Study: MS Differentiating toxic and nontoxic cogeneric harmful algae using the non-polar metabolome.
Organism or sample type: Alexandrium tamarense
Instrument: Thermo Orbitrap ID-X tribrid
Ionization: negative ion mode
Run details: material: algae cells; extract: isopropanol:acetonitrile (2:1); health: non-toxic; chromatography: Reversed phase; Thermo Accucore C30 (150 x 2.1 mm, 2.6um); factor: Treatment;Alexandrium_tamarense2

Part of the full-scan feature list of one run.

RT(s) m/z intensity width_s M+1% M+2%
66 293.176 3.4e5 9 24 -
66 769.316 2.8e5 8 - -
66 844.470 1.0e5 16 - -
67 488.239 4.8e5 12 - -
67 493.318 3.4e5 10 - -
67 807.490 2.5e5 10 52 22
67 387.286 1.4e5 7 - -
68 843.467 2.0e5 7 - -
68 367.249 1.7e5 18 - -
68 512.961 1.3e5 6 - -
68 385.259 1.1e5 22 - -
69 299.223 1.1e5 12 - -
69 239.129 1.1e5 8 - -
69 309.153 1.8e5 7 - -
70 341.233 3.0e5 13 24 -
70 337.238 1.6e5 9 - -
70 269.130 1.3e5 7 - -
71 1127.724 1.5e5 11 64 -
72 719.340 1.9e5 5 - -
72 275.166 1.5e5 8 - -
72 802.291 1.4e5 8 23 -
72 679.278 1.1e5 11 - -
72 499.172 5.2e5 8 24 -
72 755.298 1.7e5 10 34 -
73 421.155 1.9e5 9 - -
73 195.811 5.2e5 2 - -
73 172.832 3.7e5 13 - -
73 687.310 2.6e5 11 - -
73 677.281 1.7e5 12 39 -
74 801.288 3.6e5 9 - -
74 684.342 2.5e5 8 37 -
74 297.207 2.0e5 18 - -
74 289.181 1.5e5 13 28 -
74 570.364 1.4e5 4 - -
74 707.305 1.3e5 9 - -
75 395.199 1.2e5 5 - -
75 255.197 1.4e5 8 - -
76 399.275 1.3e5 24 - -
76 429.250 1.1e5 12 28 -
76 267.144 1.1e5 9 - -
76 355.249 2.4e5 16 26 -
77 502.339 1.9e5 7 35 -
78 208.098 6.0e5 7 - -
78 1279.628 2.0e5 6 74 38
78 1115.715 1.1e5 12 - -
78 849.308 1.1e5 9 - -
78 674.347 1.0e5 6 - -
78 562.956 4.3e5 6 12 -
78 1159.625 1.0e5 7 - -
79 971.505 1.0e5 7 - -
79 313.239 6.5e5 11 19 -
79 709.321 4.6e5 9 38 39
79 787.337 3.7e5 9 46 -
79 673.344 2.8e5 9 48 -
79 323.223 1.3e5 9 - -
79 390.240 1.1e5 8 - -
79 1393.702 1.0e5 4 64 38
80 293.140 2.2e5 9 - -
80 277.185 1.3e5 11 - -
80 397.260 1.2e5 12 26 -
80 833.328 1.6e5 9 50 -
80 343.249 1.6e5 6 - -
80 455.302 1.3e5 17 - -
80 495.334 1.1e5 24 - -
81 381.264 2.0e5 18 22 -
81 441.286 1.1e5 23 - -
81 554.333 9.9e4 11 37 -
81 353.233 2.1e5 13 24 -
81 807.436 1.2e5 3 - -
81 359.222 1.2e5 11 - -
81 415.270 1.2e5 14 - -
82 327.254 3.7e5 9 21 -
82 311.223 3.6e5 16 - -
83 572.271 1.8e5 8 - -
83 543.282 1.4e5 8 - -
83 276.992 1.0e5 11 - -
84 369.264 2.0e5 22 - -
84 493.227 1.0e5 7 - -
84 833.403 3.4e5 8 37 -
85 536.345 2.8e5 9 38 -
85 546.257 2.6e5 8 - -
85 1127.724 1.8e5 6 69 40
85 425.291 1.2e5 38 - -
85 358.994 1.0e5 64 - -
85 293.213 6.0e5 8 20 -
85 463.271 2.6e5 14 - -
85 212.911 1.2e5 17 - -
85 326.242 1.1e5 11 - -
85 589.143 1.1e5 11 - -
86 509.277 3.0e5 8 30 -
86 1065.565 1.2e5 6 58 -
86 317.212 1.1e5 9 - -
86 309.174 4.5e5 4 - -
86 547.251 3.6e5 7 - -
86 275.169 1.1e5 8 - -
87 821.452 2.5e5 4 54 -
87 309.207 1.7e5 13 - -
87 645.343 1.5e5 8 41 -
87 258.901 1.0e5 12 - -
87 337.029 9.7e4 38 - -
88 479.266 5.5e5 13 30 -
88 529.258 1.7e5 7 - -
88 835.467 1.2e5 6 - -
88 365.269 1.1e5 9 - -
88 325.238 4.7e5 15 - -
88 291.197 3.8e5 9 24 -
88 200.859 3.1e5 17 - -
88 321.174 1.9e5 9 - -
88 395.280 1.7e5 13 - -
88 558.328 1.4e5 6 - -
88 521.350 1.1e5 9 - -
88 275.202 1.0e5 11 - -
89 477.323 1.3e5 9 42 -
89 478.272 2.2e5 10 - -
89 837.483 1.1e5 6 - -
90 612.953 4.1e5 9 - -
90 279.164 2.5e5 8 - -
90 551.195 1.2e5 6 - -
90 226.995 1.1e5 12 - -
91 580.349 5.8e5 9 32 8
91 420.229 3.6e5 9 31 -
91 721.365 2.0e5 8 39 -
91 323.169 9.6e4 13 - -
92 547.269 5.8e5 7 33 28
92 823.467 3.6e5 6 51 12
92 511.292 2.2e5 8 - -
92 291.200 1.6e5 8 - -
92 490.243 1.6e5 7 34 -
92 574.286 1.6e5 7 - -
93 671.349 2.3e5 8 43 -
93 289.181 2.2e5 7 31 -
93 536.233 1.8e5 6 - -
93 556.349 1.5e5 8 29 -
93 383.280 5.9e5 9 31 -
93 422.255 2.4e5 6 35 -
93 376.249 1.1e5 6 - -
94 1018.633 1.3e5 5 53 -
94 422.230 2.9e5 4 - -
94 481.258 2.2e5 8 23 -
94 446.313 2.1e5 8 35 -
94 540.749 1.3e5 6 - -
94 933.434 1.3e5 8 54 -
94 323.013 1.2e5 60 - -
95 409.296 1.9e5 15 - -
95 542.747 1.7e5 7 - -
95 496.306 1.3e5 7 - -
95 544.745 1.1e5 6 - -
95 173.436 9.7e4 6 - -
96 463.216 4.7e5 10 30 -
96 295.228 1.3e5 9 - -
97 353.200 4.5e5 8 19 -
98 624.238 1.6e5 8 - -
98 308.998 1.3e5 48 - -
98 341.212 2.0e5 12 - -
98 383.223 1.8e5 8 - -
99 321.220 9.7e4 9 - -
100 249.150 1.3e5 6 - -
100 300.992 1.0e5 35 - -
100 435.312 3.0e5 7 41 -
100 341.004 1.4e5 58 - -
100 445.254 1.3e5 6 - -
101 397.227 2.3e5 9 - -
101 652.303 1.6e5 7 - -
101 771.381 1.6e5 7 - -
101 618.960 1.1e5 6 - -
101 578.248 3.0e5 6 29 -
101 411.254 2.4e5 6 - -
102 397.238 2.7e5 7 28 -
102 736.323 1.5e5 8 - -
102 505.297 1.3e5 4 - -
102 391.001 1.1e5 71 - -
103 464.256 2.9e5 6 25 -
103 788.975 2.5e5 3 - -
103 447.249 1.3e5 6 - -
103 213.015 9.7e4 8 - -
103 327.190 9.6e4 6 - -
103 596.336 6.0e5 7 42 36
103 546.345 5.7e5 7 33 -
103 674.352 5.5e5 9 40 -
103 397.296 2.9e5 9 23 -
103 365.269 1.8e5 5 - -
103 427.307 1.5e5 26 - -
103 192.989 1.5e5 41 - -
103 355.019 1.4e5 56 - -
103 381.243 1.2e5 7 - -
103 441.253 1.2e5 6 - -
104 886.551 4.7e5 5 62 14
104 562.253 4.4e5 7 34 -
104 651.300 4.0e5 7 - -
104 441.323 2.2e5 16 - -
104 1144.680 2.2e5 6 73 27
104 720.344 1.9e5 9 44 -
104 703.439 1.8e5 4 42 -
104 506.304 1.4e5 3 - -
104 497.349 1.3e5 35 - -
104 1235.720 1.0e5 8 71 -
104 194.989 9.9e4 34 - -
104 327.254 1.8e5 6 - -
104 439.307 1.6e5 11 - -
104 573.283 1.5e5 7 - -
104 457.318 1.2e5 13 - -
104 433.181 1.2e5 6 - -
104 305.216 1.2e5 11 - -
104 513.344 1.0e5 6 - -
105 559.312 5.8e5 7 - -
105 339.254 2.6e5 10 27 -
105 523.365 1.7e5 22 35 -
105 446.245 3.6e5 7 - -
105 370.304 1.3e5 8 - -
105 697.290 1.0e5 8 - -
106 577.301 4.5e5 7 33 -
106 423.312 1.8e5 23 30 -
106 421.220 1.3e5 6 - -
106 666.386 3.7e5 7 48 -
106 560.315 1.7e5 6 - -
107 250.145 2.3e5 7 20 -
107 291.008 1.5e5 47 - -
107 707.378 1.1e5 4 - -
108 369.301 5.1e5 7 - -
108 691.349 2.9e5 10 46 -
108 393.251 1.8e5 6 - -
108 623.273 1.6e5 7 - -
108 311.259 1.4e5 5 - -
108 174.829 9.8e4 4 - -
108 172.832 9.7e4 4 - -
109 520.350 4.1e5 6 28 -
109 385.296 2.5e5 11 - -
109 200.859 2.4e5 4 - -
109 481.258 1.4e5 7 - -
109 805.326 1.3e5 7 59 -
109 611.356 1.1e5 9 - -
109 212.911 1.0e5 8 - -
109 659.395 1.4e5 6 - -
109 577.284 1.3e5 6 - -
109 156.981 1.0e5 12 - -
109 379.285 9.6e4 7 - -
110 383.259 6.2e5 5 29 -
110 608.380 3.2e5 5 41 -
110 341.269 2.0e5 8 - -
110 373.010 1.4e5 88 - -
110 369.207 1.2e5 6 - -
110 483.333 1.2e5 32 - -
110 506.162 1.1e5 6 - -
111 340.203 4.8e5 3 - -
111 507.274 2.4e5 6 27 -
111 909.449 1.2e5 6 57 -
111 485.283 2.1e5 6 47 -
111 784.994 1.7e5 4 - -
111 898.971 1.4e5 3 - -
111 397.169 1.1e5 6 - -
112 712.947 6.5e5 9 15 -
112 707.470 2.9e5 4 48 -
112 423.236 2.3e5 6 31 -
112 313.239 1.9e5 11 - -
112 257.213 1.4e5 8 - -
112 826.460 1.3e5 8 - -
112 419.302 1.2e5 6 - -
112 527.360 1.1e5 12 - -
112 449.236 1.1e5 6 - -
112 733.394 1.0e5 6 - -
113 418.263 1.7e5 4 - -
113 399.312 1.6e5 9 - -
113 859.449 1.1e5 13 71 -
113 268.986 1.1e5 3 - -
113 637.372 1.1e5 5 - -
114 159.975 3.0e5 12 - -
114 861.434 2.0e5 6 39 -
114 303.200 1.6e5 7 - -
114 869.548 5.5e5 6 42 17
114 427.286 3.4e5 5 26 -
114 491.194 1.7e5 3 - -
114 424.156 1.3e5 5 - -
114 159.979 1.1e5 13 - -
115 823.543 4.2e5 6 41 -
115 353.269 3.4e5 11 - -
115 477.126 3.0e5 4 - -
115 638.367 1.2e5 3 - -
115 453.323 1.1e5 20 - -
115 723.305 1.1e5 3 - -
115 469.318 1.0e5 11 - -
115 395.153 3.3e5 6 - -
115 919.414 2.0e5 6 70 -
115 737.172 1.8e5 5 71 -
115 299.099 1.4e5 16 - -
115 580.362 1.3e5 6 - -
115 537.184 1.1e5 3 - -
115 553.376 1.1e5 31 - -
116 307.195 5.9e5 5 22 -
116 367.231 2.8e5 3 - -
116 635.435 1.6e5 4 37 -
116 173.435 1.6e5 16 - -
116 397.238 1.4e5 6 - -
116 891.457 1.1e5 4 - -
116 505.011 1.1e5 14 - -
116 963.387 1.1e5 2 - -
116 483.274 4.8e5 4 23 -
116 170.833 4.3e5 3 - -
116 672.185 3.4e5 6 29 -
116 381.301 2.9e5 9 30 -
116 172.830 2.9e5 2 - -
116 168.836 2.7e5 4 - -
116 383.223 1.8e5 5 - -
116 172.832 1.6e5 2 - -
116 319.231 1.3e5 4 - -
116 407.187 1.2e5 4 - -
116 374.111 1.1e5 3 - -
116 1294.374 1.1e5 4 - -
117 536.345 5.8e5 6 32 -
117 897.372 3.3e5 3 74 -
117 264.161 1.4e5 7 - -
117 392.085 1.3e5 3 - -
117 327.254 1.3e5 9 - -
117 439.286 1.2e5 7 - -
117 756.372 1.1e5 4 58 -
118 402.114 1.9e5 5 - -
118 475.345 1.3e5 4 - -
118 1299.540 1.3e5 2 - -
118 1158.552 3.2e5 3 77 35
118 229.196 1.4e5 4 - -
119 411.312 3.3e5 18 31 -
119 451.343 3.1e5 8 36 -
119 417.211 2.2e5 9 36 -
119 670.339 9.6e4 6 - -
119 716.393 4.0e5 8 67 -
119 828.567 2.3e5 4 50 -
119 588.375 2.0e5 6 - -
119 511.365 1.4e5 25 40 -
119 796.450 1.2e5 3 - -
119 541.376 1.1e5 31 - -
119 539.360 1.1e5 13 - -
120 476.303 3.8e5 4 38 -
120 429.286 2.7e5 6 - -
120 1091.720 1.9e5 5 59 -
120 495.334 1.7e5 5 37 -
120 888.969 1.7e5 6 - -
120 762.552 1.1e5 3 - -
120 423.348 1.1e5 4 - -
120 503.339 9.6e4 4 - -
120 1513.100 4.2e5 3 68 50
120 699.381 2.8e5 5 32 -
120 526.335 2.6e5 6 34 -
120 544.290 1.8e5 4 - -
120 961.077 1.3e5 4 74 -
120 1013.703 9.6e4 4 - -
121 507.370 1.5e5 8 - -
121 469.354 3.2e5 8 28 -
121 381.231 3.1e5 6 19 -
121 525.341 1.9e5 6 - -
121 1654.089 1.7e5 4 118 54
121 648.344 1.4e5 7 - -
121 523.348 1.2e5 7 - -
122 333.220 3.1e5 6 - -
122 629.348 2.2e5 6 - -
122 437.328 1.7e5 18 32 -
122 720.400 1.5e5 3 42 -
122 555.390 1.2e5 27 - -
122 368.289 1.0e5 7 - -
123 349.251 6.1e5 5 25 -
123 483.370 4.3e5 14 32 -
123 709.384 4.1e5 7 37 -
123 481.354 2.5e5 15 - -
123 497.386 2.2e5 16 42 -
123 425.252 1.6e5 4 - -
123 581.405 1.3e5 18 - -
123 735.501 1.3e5 2 - -
123 335.217 1.3e5 4 - -
123 603.355 2.8e5 7 - -
123 711.502 2.5e5 3 - -
123 413.270 1.6e5 6 - -
123 512.300 1.6e5 4 - -
123 496.290 1.4e5 3 - -
123 615.332 1.1e5 5 - -
123 450.359 1.1e5 3 - -
123 583.327 1.1e5 3 - -
123 285.244 1.0e5 4 - -
124 439.343 4.2e5 23 31 -
124 467.338 2.1e5 23 - -
124 618.386 2.0e5 6 - -
124 580.339 1.7e5 4 - -
124 423.007 1.4e5 25 - -
124 451.251 1.2e5 4 - -
124 549.018 1.0e5 8 - -
124 396.320 9.9e4 6 - -
124 383.328 4.5e5 4 30 -
124 425.258 4.2e5 4 25 -
124 428.302 2.3e5 4 - -
124 734.186 1.7e5 5 - -
124 413.327 1.7e5 16 - -
124 455.014 1.2e5 58 - -
124 404.130 1.1e5 3 - -
124 332.998 9.9e4 17 - -
125 789.331 5.7e5 4 57 18
125 683.200 4.6e5 4 45 -
125 560.380 2.9e5 5 47 -
125 275.202 2.5e5 4 - -
125 407.317 2.2e5 5 - -
125 661.486 1.9e5 3 - -
125 725.396 1.6e5 4 - -
125 542.280 1.2e5 3 - -
125 530.416 1.1e5 3 - -
